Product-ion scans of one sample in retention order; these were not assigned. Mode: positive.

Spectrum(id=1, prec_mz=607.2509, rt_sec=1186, mz_values=[123.1162, 188.1841, 547.2378, 548.2416, 579.2725, 607.2567], intensity_values=[3, 4, 10, 16, 4, 100])

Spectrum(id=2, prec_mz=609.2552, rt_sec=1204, mz_values=[85.0309, 247.1084, 545.4362, 549.2668, 577.2520, 591.2606, 591.3018], intensity_values=[47, 64, 34, 37, 47, 80, 100])

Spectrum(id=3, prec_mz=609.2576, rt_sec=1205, mz_values=[123.0796, 197.1378, 333.3115, 335.3087, 342.2631, 549.2426, 573.3696, 591.2565, 591.4075, 607.2559], intensity_values=[47, 38, 60, 41, 56, 39, 54, 100, 37, 40])

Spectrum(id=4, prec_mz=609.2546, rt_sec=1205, mz_values=[326.2421, 523.5455, 531.2371, 532.2470, 549.2651, 591.2543, 592.2508], intensity_values=[24, 24, 26, 27, 39, 100, 54])

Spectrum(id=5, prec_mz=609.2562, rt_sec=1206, mz_values=[159.1153, 399.3038, 515.2418, 549.2584, 553.6099, 559.2407, 560.2565, 563.2547, 591.2621, 592.2475], intensity_values=[17, 20, 20, 22, 17, 19, 20, 20, 100, 20])

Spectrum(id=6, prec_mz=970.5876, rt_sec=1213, mz_values=[163.0568, 205.2044, 255.1843, 333.2404, 335.2799, 593.4521, 611.4675, 612.4758, 613.4706, 720.4736], intensity_values=[7, 10, 7, 9, 11, 10, 100, 39, 13, 7])

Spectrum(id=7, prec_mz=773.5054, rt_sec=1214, mz_values=[259.2036, 260.2216, 301.2186, 333.2469, 335.2556, 593.4516, 609.4435, 611.4673, 611.6400, 612.4816], intensity_values=[30, 8, 19, 16, 17, 9, 9, 100, 8, 43])

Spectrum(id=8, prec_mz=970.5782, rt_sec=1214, mz_values=[163.0653, 259.2273, 334.2872, 611.4697, 612.4692, 613.4951, 654.4671, 755.4905, 774.5417, 904.2883], intensity_values=[9, 7, 9, 100, 30, 10, 6, 8, 7, 6])

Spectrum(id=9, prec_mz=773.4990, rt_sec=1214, mz_values=[259.2042, 319.2331, 333.2395, 335.2561, 336.2650, 594.4498, 611.4590, 612.4800, 613.4766, 737.4974], intensity_values=[15, 11, 14, 24, 13, 8, 100, 49, 12, 9])

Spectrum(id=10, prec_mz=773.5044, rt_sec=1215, mz_values=[81.0723, 259.2041, 301.2129, 333.2483, 335.2577, 335.3091, 336.2585, 611.4650, 611.6574, 612.4662], intensity_values=[13, 32, 20, 18, 29, 16, 13, 100, 12, 44])

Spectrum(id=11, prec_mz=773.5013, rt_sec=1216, mz_values=[121.1020, 184.0706, 259.2074, 261.2177, 301.2160, 333.2460, 335.2541, 611.4684, 612.4710, 613.4896], intensity_values=[13, 12, 19, 11, 22, 21, 27, 100, 53, 10])

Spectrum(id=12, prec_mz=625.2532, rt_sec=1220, mz_values=[119.0835, 521.2541, 538.2498, 565.2512, 566.2476, 581.2578, 581.3463, 582.3058, 607.2583, 608.2653], intensity_values=[31, 44, 100, 72, 92, 52, 32, 56, 80, 37])

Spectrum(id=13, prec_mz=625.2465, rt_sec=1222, mz_values=[385.1665, 520.2537, 538.2599, 539.2646, 565.2614, 566.2576, 567.2599, 582.2762, 607.2807, 608.2592], intensity_values=[38, 34, 100, 37, 48, 55, 32, 33, 79, 77])

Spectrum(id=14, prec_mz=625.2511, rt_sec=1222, mz_values=[192.0778, 392.2039, 538.2656, 539.3023, 565.2507, 566.2568, 567.2285, 581.3010, 607.2525, 609.5621], intensity_values=[43, 44, 80, 58, 65, 98, 52, 64, 100, 43])

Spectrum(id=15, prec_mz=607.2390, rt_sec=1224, mz_values=[257.0888], intensity_values=[100])

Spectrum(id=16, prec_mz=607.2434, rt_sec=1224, mz_values=[253.1794, 389.3795, 416.8106, 452.3622, 539.3343, 547.2382, 547.2941], intensity_values=[72, 72, 100, 75, 79, 71, 85])

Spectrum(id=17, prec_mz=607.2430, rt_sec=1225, mz_values=[261.2416, 547.2303, 549.2236, 593.9624], intensity_values=[58, 49, 100, 51])

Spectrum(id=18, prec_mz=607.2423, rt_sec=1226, mz_values=[143.1027, 256.1750, 547.2746, 548.2154], intensity_values=[45, 43, 100, 55])

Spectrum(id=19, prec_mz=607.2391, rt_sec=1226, mz_values=[149.1326, 191.0924, 225.1933, 250.1305, 257.1119, 367.2163, 547.2288, 548.2516, 589.4160, 607.2471], intensity_values=[5, 5, 4, 4, 6, 4, 10, 4, 4, 100])

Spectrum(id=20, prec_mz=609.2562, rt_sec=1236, mz_values=[145.0962, 443.3835, 531.2281, 591.2537, 592.2656], intensity_values=[45, 46, 34, 100, 61])

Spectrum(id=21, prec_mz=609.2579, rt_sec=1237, mz_values=[239.2502, 505.2560, 531.2057, 531.2523, 550.3578, 559.2476, 591.2602, 591.4072, 592.2695, 593.4593], intensity_values=[13, 12, 14, 19, 15, 21, 100, 12, 31, 16])

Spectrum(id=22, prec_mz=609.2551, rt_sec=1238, mz_values=[283.1898, 531.2458, 532.2377, 550.3492, 559.2330, 559.3540, 577.2352, 591.2612, 592.2491, 593.2576], intensity_values=[7, 12, 7, 6, 11, 7, 10, 100, 34, 13])

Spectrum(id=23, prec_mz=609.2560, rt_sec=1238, mz_values=[531.2340, 531.3184, 532.2446, 549.2665, 550.2446, 559.2285, 577.2419, 591.2599, 592.2630, 593.2621], intensity_values=[21, 8, 8, 8, 8, 17, 9, 100, 46, 15])

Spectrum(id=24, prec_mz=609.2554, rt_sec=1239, mz_values=[257.2237, 531.2369, 532.2402, 549.2599, 559.2314, 560.2312, 577.2502, 591.2634, 592.2639, 593.2609], intensity_values=[6, 8, 6, 8, 8, 6, 9, 100, 40, 9])

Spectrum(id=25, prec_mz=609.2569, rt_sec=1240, mz_values=[531.2484, 532.2354, 550.2524, 559.2355, 577.2401, 591.2598, 592.2598, 593.2642], intensity_values=[12, 8, 5, 12, 5, 100, 37, 7])

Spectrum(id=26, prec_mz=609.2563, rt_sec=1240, mz_values=[521.2020, 531.2391, 532.2407, 550.2578, 559.2319, 559.3000, 577.2346, 591.2585, 592.2589, 593.2921], intensity_values=[4, 13, 8, 5, 11, 6, 5, 100, 34, 5])

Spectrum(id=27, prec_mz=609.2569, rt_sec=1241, mz_values=[531.2344, 532.2335, 549.2370, 550.2400, 559.2151, 560.2564, 577.2503, 591.2618, 592.2647, 593.2667], intensity_values=[17, 6, 7, 7, 9, 6, 5, 100, 46, 6])

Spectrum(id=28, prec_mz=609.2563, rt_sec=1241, mz_values=[531.2401, 531.3530, 549.2399, 550.2541, 559.2364, 591.2617, 592.2584, 593.2523], intensity_values=[16, 5, 6, 6, 12, 100, 43, 10])

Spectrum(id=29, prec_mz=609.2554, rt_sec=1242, mz_values=[531.2456, 550.2508, 559.2267, 591.2600, 592.2650, 593.2719], intensity_values=[8, 7, 11, 100, 29, 6])

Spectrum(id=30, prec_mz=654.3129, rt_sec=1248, mz_values=[394.2855, 525.1856, 581.2377, 582.2458, 583.2585, 637.3032, 638.3109, 639.2717, 639.3382], intensity_values=[5, 8, 28, 6, 5, 100, 51, 5, 7])

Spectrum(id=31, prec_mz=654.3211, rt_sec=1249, mz_values=[581.2433, 637.3073, 638.3047, 639.3110], intensity_values=[24, 100, 41, 6])

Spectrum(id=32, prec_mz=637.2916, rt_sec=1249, mz_values=[393.0926, 525.1913, 526.1863, 581.2387, 581.4355, 582.2574, 583.2656], intensity_values=[5, 8, 5, 100, 9, 24, 5])

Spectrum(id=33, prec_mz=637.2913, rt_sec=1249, mz_values=[337.0200, 393.0975, 525.1741, 581.2403, 582.2423, 582.3181, 583.2376, 583.2822], intensity_values=[4, 8, 16, 100, 36, 11, 4, 4])

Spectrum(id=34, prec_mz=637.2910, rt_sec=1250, mz_values=[393.0768, 525.1766, 581.2437, 581.3904, 582.2426, 583.2398], intensity_values=[7, 18, 100, 7, 24, 6])

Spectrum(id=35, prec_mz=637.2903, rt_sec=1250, mz_values=[337.0188, 525.1783, 581.2442, 582.2445], intensity_values=[7, 8, 100, 36])

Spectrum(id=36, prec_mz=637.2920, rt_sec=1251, mz_values=[337.0240, 525.1814, 581.2432, 582.2443, 583.2462], intensity_values=[4, 12, 100, 33, 10])

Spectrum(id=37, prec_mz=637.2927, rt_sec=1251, mz_values=[525.1786, 526.1837, 581.2385, 582.2495, 583.2382, 637.3020], intensity_values=[11, 4, 93, 32, 6, 100])

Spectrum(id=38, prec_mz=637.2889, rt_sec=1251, mz_values=[337.0280, 393.0900, 525.1827, 581.2407, 582.2505], intensity_values=[4, 9, 14, 100, 27])

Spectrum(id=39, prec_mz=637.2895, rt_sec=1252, mz_values=[393.0901, 394.0837, 525.1754, 581.2408, 582.2502, 583.2460], intensity_values=[7, 5, 13, 100, 34, 6])

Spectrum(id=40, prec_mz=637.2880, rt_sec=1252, mz_values=[337.0193, 393.0839, 525.1849, 575.4379, 581.2382, 581.4230, 582.2495, 583.2436], intensity_values=[5, 8, 12, 5, 100, 5, 23, 6])

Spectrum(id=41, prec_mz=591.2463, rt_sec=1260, mz_values=[125.0544, 137.0692, 187.1484, 298.1799, 531.1904], intensity_values=[90, 84, 100, 78, 79])

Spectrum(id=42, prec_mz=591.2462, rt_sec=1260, mz_values=[107.0845, 109.1034, 313.2751, 387.2779], intensity_values=[91, 84, 74, 100])

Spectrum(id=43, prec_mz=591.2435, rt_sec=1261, mz_values=[301.2169, 584.1388], intensity_values=[89, 100])

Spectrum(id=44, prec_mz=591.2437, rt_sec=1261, mz_values=[119.0864, 221.1873, 529.4238, 541.6913], intensity_values=[86, 98, 100, 98])

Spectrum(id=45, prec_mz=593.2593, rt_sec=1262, mz_values=[107.0842, 161.1297, 170.1634, 201.1570, 533.2559, 591.2639], intensity_values=[15, 10, 9, 13, 9, 100])

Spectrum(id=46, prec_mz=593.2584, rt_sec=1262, mz_values=[201.1787, 392.2146, 533.2589, 577.4222, 591.1119, 591.2559], intensity_values=[10, 10, 14, 15, 15, 100])

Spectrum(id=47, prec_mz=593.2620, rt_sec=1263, mz_values=[231.1500, 287.1825, 300.1985, 518.4611, 533.2430, 533.2999, 534.2659, 560.4202, 591.2554, 591.4606], intensity_values=[8, 7, 13, 7, 12, 8, 15, 7, 100, 6])

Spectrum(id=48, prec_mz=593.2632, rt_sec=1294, mz_values=[149.1515, 151.1152, 165.0861, 219.1554, 273.2382, 287.1262, 534.2625], intensity_values=[81, 100, 81, 86, 81, 80, 81])

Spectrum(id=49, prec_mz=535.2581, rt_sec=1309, mz_values=[332.1843, 333.2171, 507.2095, 507.2751], intensity_values=[66, 76, 53, 100])

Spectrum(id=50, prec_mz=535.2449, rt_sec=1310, mz_values=[535.2735, 535.4795], intensity_values=[100, 5])

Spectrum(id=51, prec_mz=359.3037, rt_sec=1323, mz_values=[69.0691, 71.0857, 81.0698, 83.0856, 85.1015, 95.0869, 97.1006, 109.1013, 267.2630, 341.3032], intensity_values=[28, 100, 47, 36, 73, 68, 32, 48, 25, 22])

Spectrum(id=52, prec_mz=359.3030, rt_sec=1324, mz_values=[69.0702, 71.0849, 81.0699, 83.0845, 85.1009, 95.0858, 97.1006, 109.1014, 123.1178, 341.3061], intensity_values=[20, 100, 43, 27, 80, 64, 39, 50, 20, 22])

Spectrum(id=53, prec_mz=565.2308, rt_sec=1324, mz_values=[95.0881, 109.0991, 159.1188, 285.2103, 329.1922, 387.2784, 503.2377, 538.2413], intensity_values=[82, 96, 100, 82, 79, 76, 75, 85])

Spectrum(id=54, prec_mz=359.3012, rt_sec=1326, mz_values=[71.0855, 81.0714, 83.0852, 85.1028, 95.0858, 97.1011, 109.1017, 123.1179, 267.2722, 341.3024], intensity_values=[100, 28, 41, 48, 78, 40, 35, 21, 25, 24])

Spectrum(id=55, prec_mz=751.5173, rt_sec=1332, mz_values=[259.2034, 260.2073, 313.2718, 314.2910, 333.2391, 333.2802, 589.4766, 590.4772, 590.5621, 591.4656], intensity_values=[48, 18, 33, 12, 26, 11, 100, 34, 14, 13])

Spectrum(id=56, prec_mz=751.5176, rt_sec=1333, mz_values=[147.1416, 241.1922, 259.2016, 313.2711, 314.2758, 333.2370, 333.2891, 572.4688, 589.4811, 590.4852], intensity_values=[8, 11, 44, 37, 16, 14, 9, 9, 100, 33])

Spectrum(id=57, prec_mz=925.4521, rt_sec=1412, mz_values=[593.3506, 781.5665, 803.5508], intensity_values=[84, 93, 100])

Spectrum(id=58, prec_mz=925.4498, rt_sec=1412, mz_values=[593.2776, 833.7505, 893.4341, 904.7706, 923.4678], intensity_values=[100, 57, 57, 55, 44])

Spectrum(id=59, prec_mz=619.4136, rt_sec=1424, mz_values=[67.0553, 161.1229, 259.2050, 299.2014, 349.1867, 355.2001, 415.2119, 416.2149], intensity_values=[60, 60, 63, 48, 48, 55, 100, 47])

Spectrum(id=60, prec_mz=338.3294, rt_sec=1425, mz_values=[69.0701, 71.0861, 81.0705, 83.0855, 85.1017, 95.0859, 97.1018, 109.1009, 111.0826, 135.1156], intensity_values=[80, 29, 39, 100, 28, 37, 84, 31, 29, 40])

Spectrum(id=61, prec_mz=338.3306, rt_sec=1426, mz_values=[69.0705, 71.0864, 83.0852, 85.1014, 95.0854, 97.1010, 100.0755, 109.1008, 114.0926, 121.0993], intensity_values=[84, 48, 100, 47, 59, 95, 51, 39, 61, 43])

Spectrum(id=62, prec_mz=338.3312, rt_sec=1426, mz_values=[69.0703, 71.0872, 81.0700, 83.0851, 95.0856, 97.1014, 100.0749, 111.0806, 111.1166, 114.0910], intensity_values=[77, 36, 43, 100, 52, 98, 75, 32, 60, 42])

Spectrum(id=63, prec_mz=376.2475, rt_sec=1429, mz_values=[121.1044, 191.1134, 208.1411, 243.0009, 275.1749, 292.1973, 292.2501, 293.1899, 302.1786, 358.2460], intensity_values=[61, 40, 61, 41, 37, 39, 53, 100, 65, 32])

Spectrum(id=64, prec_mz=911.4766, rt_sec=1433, mz_values=[125.1015, 894.4991], intensity_values=[54, 100])

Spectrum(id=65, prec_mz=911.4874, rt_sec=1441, mz_values=[173.1238, 351.2106, 593.2936, 909.4390, 911.4897], intensity_values=[5, 5, 7, 6, 100])

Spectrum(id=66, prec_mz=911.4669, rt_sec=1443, mz_values=[416.0517, 442.7401, 592.2758, 593.2712, 593.3329, 594.2676, 814.5183], intensity_values=[66, 82, 68, 100, 91, 96, 86])

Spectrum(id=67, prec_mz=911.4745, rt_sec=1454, mz_values=[343.1692, 395.0400, 834.5674, 893.4734, 893.5638, 894.4839, 909.4963], intensity_values=[52, 52, 57, 68, 55, 100, 75])

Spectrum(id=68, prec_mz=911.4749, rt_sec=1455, mz_values=[319.1772, 593.2930, 879.5357, 893.4513, 893.7410, 894.4981], intensity_values=[41, 49, 42, 100, 63, 81])

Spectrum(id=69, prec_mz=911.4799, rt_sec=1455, mz_values=[561.4702, 573.4823, 893.4774, 894.4635, 911.4909], intensity_values=[6, 5, 7, 8, 100])

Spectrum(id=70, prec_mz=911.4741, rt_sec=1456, mz_values=[398.2404, 593.2756, 594.2693, 847.1232, 880.5925, 893.5059, 909.4198], intensity_values=[47, 39, 30, 31, 35, 100, 45])

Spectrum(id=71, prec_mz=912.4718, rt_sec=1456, mz_values=[534.2064, 593.2759, 861.6284, 879.4675], intensity_values=[66, 100, 61, 68])

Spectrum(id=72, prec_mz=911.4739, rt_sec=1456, mz_values=[175.1377, 593.2766, 893.4736, 909.5032, 909.6263], intensity_values=[49, 61, 100, 65, 43])

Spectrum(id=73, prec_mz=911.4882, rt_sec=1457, mz_values=[299.2032, 593.2690, 879.4587, 881.5399, 893.4420, 894.5916, 911.4882], intensity_values=[4, 6, 4, 4, 4, 5, 100])

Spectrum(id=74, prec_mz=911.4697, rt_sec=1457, mz_values=[593.2752, 879.4860, 893.5054, 894.4868], intensity_values=[94, 57, 100, 71])

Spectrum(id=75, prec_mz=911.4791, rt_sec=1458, mz_values=[95.0951, 594.3153, 893.4600, 894.4152, 909.7268], intensity_values=[90, 74, 85, 78, 100])

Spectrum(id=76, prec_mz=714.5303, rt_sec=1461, mz_values=[262.2525, 504.4822, 516.4782, 517.4798, 534.4824, 535.4907, 696.5357, 697.5405, 697.6166, 698.5393], intensity_values=[40, 11, 57, 16, 100, 34, 62, 20, 17, 12])

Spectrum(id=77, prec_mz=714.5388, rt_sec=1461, mz_values=[245.2352, 262.2544, 504.4864, 516.4773, 517.4715, 518.4982, 534.4863, 535.4782, 696.5356, 697.5452], intensity_values=[9, 34, 9, 69, 25, 8, 100, 35, 60, 32])

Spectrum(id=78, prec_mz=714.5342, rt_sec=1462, mz_values=[262.2526, 272.2557, 516.4753, 517.4710, 518.4847, 534.4863, 534.6259, 535.4918, 696.5312, 697.5439], intensity_values=[31, 11, 63, 31, 15, 100, 12, 24, 79, 29])

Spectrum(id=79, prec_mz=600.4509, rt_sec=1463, mz_values=[109.0988, 119.0851, 121.0994, 203.1745, 205.1946, 206.1995, 255.2118, 256.2167, 301.2179, 302.2168], intensity_values=[19, 16, 44, 15, 100, 21, 25, 19, 32, 16])

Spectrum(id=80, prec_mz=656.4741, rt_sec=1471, mz_values=[81.0687, 149.1319, 159.1172, 161.1327, 199.1453, 245.1511, 255.2106, 256.2149, 301.2144, 302.2169], intensity_values=[43, 31, 22, 26, 30, 22, 67, 25, 100, 30])

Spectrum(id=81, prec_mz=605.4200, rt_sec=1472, mz_values=[123.1204, 149.1460, 163.1453, 341.2047, 342.2064, 383.2996, 401.2252, 402.2333], intensity_values=[7, 6, 5, 42, 5, 6, 100, 29])

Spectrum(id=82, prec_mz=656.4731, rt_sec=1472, mz_values=[81.0694, 95.0849, 109.0989, 119.0860, 123.1162, 161.1309, 255.2087, 283.2018, 301.2153, 302.2211], intensity_values=[25, 23, 21, 25, 23, 28, 98, 34, 100, 27])

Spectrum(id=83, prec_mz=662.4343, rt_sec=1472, mz_values=[125.1057, 323.1913, 323.2418, 383.2170, 384.2280, 601.4188, 601.5829, 602.4294, 603.4166, 660.4212], intensity_values=[12, 29, 11, 42, 18, 100, 17, 44, 12, 10])

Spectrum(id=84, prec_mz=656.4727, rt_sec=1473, mz_values=[81.0705, 121.0998, 135.1145, 159.1181, 161.1298, 255.2092, 256.2139, 283.2051, 301.2156, 302.2159], intensity_values=[22, 18, 20, 21, 24, 100, 22, 24, 73, 20])

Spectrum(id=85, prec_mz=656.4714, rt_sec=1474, mz_values=[81.0696, 105.0698, 159.1159, 161.1345, 163.1493, 255.2103, 256.2152, 283.2026, 301.2145, 302.2196], intensity_values=[20, 14, 19, 16, 15, 100, 19, 23, 77, 20])

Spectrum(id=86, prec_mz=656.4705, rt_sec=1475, mz_values=[81.0696, 107.0850, 109.0988, 119.0842, 149.1312, 161.1343, 255.2103, 256.2114, 283.2018, 301.2166], intensity_values=[24, 21, 24, 26, 21, 20, 100, 25, 39, 87])

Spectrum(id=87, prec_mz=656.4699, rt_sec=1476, mz_values=[95.0854, 109.1006, 119.0847, 159.1164, 161.1331, 163.1463, 255.2111, 283.2042, 301.2153, 302.2166], intensity_values=[23, 24, 24, 31, 24, 27, 100, 29, 69, 28])

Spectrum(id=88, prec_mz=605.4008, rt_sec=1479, mz_values=[137.1069, 147.0911, 159.1170, 161.1329, 333.1998, 341.2048, 352.2491, 401.2279, 402.2345, 403.2447], intensity_values=[5, 5, 6, 6, 5, 18, 5, 100, 21, 8])

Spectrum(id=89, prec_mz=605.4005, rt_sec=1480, mz_values=[159.1183, 161.1358, 271.2020, 315.2037, 341.2087, 342.2184, 401.2276, 402.2378, 403.2357, 545.3931], intensity_values=[6, 9, 7, 6, 39, 7, 100, 29, 13, 6])

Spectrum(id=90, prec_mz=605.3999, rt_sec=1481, mz_values=[159.1429, 161.1279, 162.1351, 297.1861, 341.2044, 401.2271, 402.2294, 402.2985, 403.2304, 545.3776], intensity_values=[5, 8, 5, 7, 29, 100, 16, 5, 5, 6])

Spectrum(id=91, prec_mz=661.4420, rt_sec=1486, mz_values=[125.1348, 323.2040, 447.3886, 484.4057, 601.4227, 601.5018, 602.4230, 602.5180, 603.4153, 661.4390], intensity_values=[5, 6, 4, 6, 50, 21, 17, 5, 5, 100])

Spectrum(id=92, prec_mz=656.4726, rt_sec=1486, mz_values=[81.0688, 95.0861, 119.0860, 121.1011, 159.1172, 161.1289, 199.1463, 255.2097, 283.2022, 301.2147], intensity_values=[30, 21, 22, 20, 20, 19, 26, 100, 55, 64])

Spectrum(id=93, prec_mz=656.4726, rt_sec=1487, mz_values=[81.0694, 109.1014, 119.0856, 121.1002, 159.1161, 161.1321, 255.2112, 256.2163, 283.2051, 301.2178], intensity_values=[25, 21, 24, 21, 27, 31, 100, 21, 49, 79])

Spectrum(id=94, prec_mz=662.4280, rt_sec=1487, mz_values=[253.2495, 323.2002, 383.2190, 601.4198, 602.4224, 603.4230], intensity_values=[4, 15, 7, 100, 46, 10])

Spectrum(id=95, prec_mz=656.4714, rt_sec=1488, mz_values=[81.0700, 109.1007, 119.0858, 121.1016, 159.1175, 161.1346, 255.2096, 256.2147, 283.2024, 301.2145], intensity_values=[22, 21, 23, 17, 21, 23, 100, 22, 50, 79])

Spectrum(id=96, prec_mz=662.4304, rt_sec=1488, mz_values=[323.2010, 383.2608, 601.4179, 602.4269, 603.4446, 604.4058], intensity_values=[8, 7, 100, 35, 10, 4])

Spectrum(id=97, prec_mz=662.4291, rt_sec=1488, mz_values=[383.2201, 383.2463, 521.9999, 601.4205, 602.4233, 602.5173, 603.4374, 607.5750], intensity_values=[5, 5, 4, 100, 28, 8, 7, 5])

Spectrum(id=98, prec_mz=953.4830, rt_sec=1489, mz_values=[594.2562, 893.4574, 894.4960], intensity_values=[100, 99, 87])

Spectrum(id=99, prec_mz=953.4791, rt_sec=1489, mz_values=[953.5091], intensity_values=[100])

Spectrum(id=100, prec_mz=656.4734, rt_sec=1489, mz_values=[81.0702, 119.0853, 135.1175, 149.1339, 159.1152, 161.1324, 255.2090, 256.2155, 283.2036, 301.2157], intensity_values=[24, 19, 19, 17, 15, 27, 100, 18, 45, 64])

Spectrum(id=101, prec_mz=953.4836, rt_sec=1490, mz_values=[593.3348, 640.3681, 790.0725, 893.4975, 921.5914, 922.5468], intensity_values=[37, 43, 41, 100, 38, 47])

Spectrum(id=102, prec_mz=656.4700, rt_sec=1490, mz_values=[81.0693, 95.0864, 121.1025, 159.1150, 161.1328, 163.1477, 255.2080, 283.2028, 301.2182, 302.2231], intensity_values=[24, 22, 19, 20, 22, 19, 100, 61, 74, 17])

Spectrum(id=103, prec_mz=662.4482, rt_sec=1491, mz_values=[147.1272, 257.2415, 323.1866, 383.2169, 384.2206, 384.4216, 601.4170, 602.4238, 603.4197, 662.4499], intensity_values=[11, 7, 19, 85, 19, 7, 95, 35, 10, 100])

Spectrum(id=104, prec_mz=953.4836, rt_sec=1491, mz_values=[593.3304, 627.3565, 803.9810, 893.4833, 894.4982, 921.5364, 951.6920], intensity_values=[81, 78, 72, 76, 84, 100, 74])

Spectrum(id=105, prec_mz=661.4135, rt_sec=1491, mz_values=[120.1014, 157.1013, 323.1953, 383.2177, 384.2169, 601.4200, 601.5250, 602.3918, 602.4512, 603.4463], intensity_values=[5, 5, 12, 100, 21, 48, 12, 11, 15, 9])

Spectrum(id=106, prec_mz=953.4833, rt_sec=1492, mz_values=[593.2917, 594.3256, 878.4547, 893.4717, 921.4479, 921.5766], intensity_values=[51, 58, 47, 100, 53, 63])

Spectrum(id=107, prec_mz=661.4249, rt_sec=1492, mz_values=[283.2566, 323.1923, 383.2183, 384.2206, 601.4149, 602.4275, 603.4316], intensity_values=[5, 6, 100, 32, 19, 7, 5])

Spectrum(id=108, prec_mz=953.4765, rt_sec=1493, mz_values=[533.2935, 593.2678, 594.2792, 921.4683], intensity_values=[63, 86, 100, 90])

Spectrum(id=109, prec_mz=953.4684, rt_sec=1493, mz_values=[533.2552, 876.8530, 893.4542, 916.4944, 922.4830], intensity_values=[90, 82, 97, 82, 100])

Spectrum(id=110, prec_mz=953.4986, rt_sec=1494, mz_values=[593.2442, 593.3407, 594.2861, 912.9893, 953.5070], intensity_values=[4, 4, 4, 4, 100])

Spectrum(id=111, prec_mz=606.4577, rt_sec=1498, mz_values=[81.0687, 107.0851, 109.1019, 119.0857, 133.1004, 255.2086, 256.2261, 283.2073, 301.2155, 401.2316], intensity_values=[20, 20, 26, 21, 20, 100, 24, 30, 48, 39])

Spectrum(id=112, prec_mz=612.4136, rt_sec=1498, mz_values=[97.1035, 323.1975, 324.1969, 329.2593, 356.0719, 383.2169, 384.2159, 551.4017, 552.4089, 553.4058], intensity_values=[9, 59, 8, 7, 7, 41, 15, 100, 49, 24])

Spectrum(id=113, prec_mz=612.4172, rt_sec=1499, mz_values=[227.1807, 323.1962, 324.1995, 324.2597, 383.2153, 384.2195, 551.4045, 551.6050, 552.4098, 553.4188], intensity_values=[7, 31, 9, 6, 29, 18, 100, 6, 36, 8])

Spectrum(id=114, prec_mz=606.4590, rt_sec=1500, mz_values=[95.0831, 119.0848, 121.0996, 149.1350, 161.1342, 245.1503, 255.2088, 283.2027, 301.2128, 401.2258], intensity_values=[22, 27, 31, 22, 33, 21, 100, 21, 56, 20])

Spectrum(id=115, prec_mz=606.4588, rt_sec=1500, mz_values=[81.0694, 121.0997, 145.0960, 159.1181, 161.1307, 255.2083, 256.2143, 283.2031, 301.2135, 401.2312], intensity_values=[39, 34, 30, 34, 32, 100, 43, 40, 81, 41])

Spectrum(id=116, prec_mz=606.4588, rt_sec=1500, mz_values=[81.0706, 119.0865, 159.1151, 161.1331, 199.1465, 245.1535, 255.2091, 283.2014, 301.2159, 401.2288], intensity_values=[24, 23, 33, 40, 25, 24, 100, 25, 68, 26])

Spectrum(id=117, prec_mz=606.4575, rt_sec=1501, mz_values=[95.0877, 107.0857, 109.1006, 119.0871, 121.1012, 199.1457, 255.2095, 283.2036, 301.2152, 401.2256], intensity_values=[23, 19, 21, 25, 25, 26, 100, 24, 54, 22])

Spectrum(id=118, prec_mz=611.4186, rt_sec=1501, mz_values=[107.0987, 127.1706, 323.1983, 355.2239, 383.2155, 384.2230, 551.4064, 552.3993], intensity_values=[8, 7, 46, 6, 76, 16, 100, 33])

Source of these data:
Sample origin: Eremophila acrida
Instrument: micrOTOF-Q II
Study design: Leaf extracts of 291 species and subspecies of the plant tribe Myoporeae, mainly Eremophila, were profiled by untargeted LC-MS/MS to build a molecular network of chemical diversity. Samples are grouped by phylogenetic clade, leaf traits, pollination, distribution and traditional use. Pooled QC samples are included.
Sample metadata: material: leaf extract; setting: eremean; phylogenetic clade: h12
Study: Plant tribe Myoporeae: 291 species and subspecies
